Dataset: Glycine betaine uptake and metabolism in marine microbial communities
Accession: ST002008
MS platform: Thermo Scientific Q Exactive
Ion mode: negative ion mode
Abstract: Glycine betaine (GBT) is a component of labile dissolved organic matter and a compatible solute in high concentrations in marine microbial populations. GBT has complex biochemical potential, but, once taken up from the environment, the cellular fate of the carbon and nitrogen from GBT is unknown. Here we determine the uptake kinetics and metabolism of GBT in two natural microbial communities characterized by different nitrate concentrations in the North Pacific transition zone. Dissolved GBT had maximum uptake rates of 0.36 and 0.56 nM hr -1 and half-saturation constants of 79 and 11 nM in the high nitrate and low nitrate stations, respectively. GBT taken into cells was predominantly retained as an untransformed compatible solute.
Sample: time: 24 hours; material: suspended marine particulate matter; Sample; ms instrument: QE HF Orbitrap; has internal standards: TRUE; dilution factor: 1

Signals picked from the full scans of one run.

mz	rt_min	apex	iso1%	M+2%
162.0664	16.07	5.1e5	-	-
90.0085	16.07	5.0e5	-	-
189.0774	16.07	4.4e5	-	-
186.0778	16.07	4.3e5	-	-
144.0557	16.07	4.2e5	-	-
177.0774	16.07	3.8e5	-	-
121.0396	16.07	3.6e5	-	-
216.0885	16.07	3.3e5	-	-
161.0458	16.07	3.3e5	-	-
146.0714	16.07	3.2e5	-	-
173.0460	16.07	3.1e5	-	-
202.0729	16.07	2.7e5	-	-
96.0555	16.07	2.4e5	-	-
160.0507	16.07	2.1e5	-	-
152.0456	16.07	1.4e5	-	-
140.9645	16.09	2.9e5	-	-
171.1382	16.09	1.4e5	-	-
101.0343	16.09	1.2e5	-	-
213.0726	16.12	1.7e5	-	-
304.9204	16.12	1.4e5	-	-
339.9043	16.13	1.8e5	-	-
123.9009	16.13	1.2e5	-	-
157.0114	16.13	1.2e5	-	-
61.0010	16.15	8.9e5	-	-
114.9351	16.17	1.8e5	-	-
60.9735	16.18	1.9e5	-	-
80.0105	16.18	1.2e5	-	-
60.8695	16.20	8.8e5	-	-
100.0028	16.20	1.5e5	-	-
134.0349	16.21	5.4e5	-	-
61.0174	16.21	4.7e5	-	-
110.0348	16.21	3.8e5	-	-
166.0614	16.21	1.9e5	-	-
92.0242	16.23	7.7e5	-	-
121.0508	16.23	7.2e5	-	-
120.0555	16.23	7.1e5	-	-
131.0353	16.23	6.9e5	-	-
130.0400	16.23	6.6e5	-	-
171.0668	16.23	6.5e5	-	-
122.0348	16.23	6.3e5	-	-
136.0505	16.23	6.0e5	-	-
157.0510	16.23	5.9e5	-	-
118.0399	16.23	5.9e5	-	-
90.0085	16.23	5.1e5	-	-
133.0509	16.23	4.5e5	-	-
107.0239	16.23	4.5e5	-	-
124.0505	16.23	4.1e5	-	-
175.0617	16.23	4.1e5	-	-
108.0191	16.23	3.5e5	-	-
138.0662	16.23	3.2e5	-	-
93.0082	16.23	3.0e5	-	-
119.0239	16.23	2.5e5	-	-
133.0396	16.23	2.0e5	-	-
190.0728	16.23	1.9e5	-	-
96.0555	16.23	1.8e5	-	-
160.0506	16.23	1.8e5	-	-
133.0590	16.23	1.6e5	-	-
191.0933	16.23	1.3e5	-	-
160.0620	16.24	1.4e5	-	-
174.0665	16.24	1.3e5	-	-
200.0936	16.24	1.2e5	-	-
63.9994	16.26	1.6e5	-	-
60.9788	16.28	2.0e5	-	-
253.9027	16.28	1.7e5	-	-
262.9077	16.28	1.1e5	-	-
198.9554	16.29	7.6e4	-	-
95.0238	16.31	5.5e5	-	-
97.0395	16.31	4.5e5	-	-
99.0188	16.31	4.1e5	-	-
94.0286	16.32	2.0e5	-	-
203.9282	16.34	1.4e5	-	-
286.8883	16.34	1.2e5	-	-
272.9245	16.35	2.0e5	-	-
214.9333	16.35	1.1e5	-	-
134.0349	16.37	9.8e5	-	-
95.0239	16.37	8.5e5	-	-
60.9840	16.37	8.3e5	-	-
82.0398	16.37	8.3e5	-	-
121.0508	16.37	8.2e5	-	-
108.0191	16.37	7.7e5	-	-
175.0617	16.37	7.0e5	-	-
107.0239	16.37	6.6e5	-	-
149.0459	16.37	5.9e5	-	-
111.0552	16.37	5.6e5	-	-
177.0773	16.37	5.0e5	-	-
202.0730	16.37	4.7e5	-	-
187.0618	16.37	4.1e5	-	-
111.0188	16.37	3.8e5	-	-
166.0614	16.37	3.1e5	-	-
152.0456	16.37	2.9e5	-	-
137.0346	16.37	2.8e5	-	-
139.0503	16.37	2.4e5	-	-
140.0455	16.37	2.1e5	-	-
123.0188	16.37	2.1e5	-	-
117.0184	16.37	1.6e5	-	-
138.0186	16.38	1.5e5	-	-
61.0367	16.38	1.4e5	-	-
265.9099	16.38	1.1e5	-	-
60.8695	16.40	6.6e5	-	-
80.0105	16.43	1.3e5	-	-
